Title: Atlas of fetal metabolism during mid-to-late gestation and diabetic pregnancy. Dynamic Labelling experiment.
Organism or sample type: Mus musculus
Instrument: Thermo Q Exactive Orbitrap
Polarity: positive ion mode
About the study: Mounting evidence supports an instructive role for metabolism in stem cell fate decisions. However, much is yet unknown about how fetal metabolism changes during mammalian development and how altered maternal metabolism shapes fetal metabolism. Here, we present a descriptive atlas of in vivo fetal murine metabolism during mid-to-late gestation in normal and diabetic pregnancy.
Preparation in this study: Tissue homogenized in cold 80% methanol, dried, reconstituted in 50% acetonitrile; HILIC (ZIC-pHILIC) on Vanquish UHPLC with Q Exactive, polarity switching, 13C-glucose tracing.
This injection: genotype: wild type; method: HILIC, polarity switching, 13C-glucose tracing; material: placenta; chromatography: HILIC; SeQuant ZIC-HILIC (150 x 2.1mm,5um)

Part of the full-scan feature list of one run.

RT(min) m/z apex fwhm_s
24.66 95.0858 6.8e4 17
24.66 200.2005 2.8e3 51
24.66 160.9010 2.7e3 89
24.66 187.0961 2.6e3 21
24.66 194.1366 2.3e3 51
24.66 452.3199 2.3e3 27
24.66 165.1020 2.0e3 34
24.72 270.2783 1.9e3 27
24.72 487.8411 1.8e3 34
24.77 234.9119 3.1e3 41
24.77 112.1210 2.6e3 24
24.83 112.1235 3.8e3 93
24.83 172.1096 2.2e3 24
24.89 446.4247 5.0e3 196
24.89 314.1783 3.7e3 230
24.89 98.0715 3.6e3 103
24.89 101.0712 2.9e3 124
24.94 90.0917 3.7e4 31
24.94 223.1687 2.2e3 44
25.00 187.1074 3.3e3 89
25.00 234.0704 2.0e3 24
25.06 569.9156 3.1e3 72
25.06 96.0809 2.6e3 69
25.06 167.1428 2.3e3 51
25.11 573.9497 4.2e3 268
25.11 133.0858 2.7e3 172
25.11 299.3048 2.5e3 110
25.11 128.9376 2.1e3 24
25.17 112.1082 3.5e4 62
25.17 404.4336 4.9e3 168
25.17 249.1842 2.5e3 34
25.17 658.3516 2.4e3 44
25.17 225.1843 2.3e3 62
25.17 91.0950 2.2e3 14
25.22 95.0858 7.5e4 31
25.22 551.9680 2.9e3 127
25.22 112.0510 2.8e3 41
25.22 279.1004 2.8e3 148
25.22 179.1063 2.7e3 24
25.28 137.0247 3.0e3 103
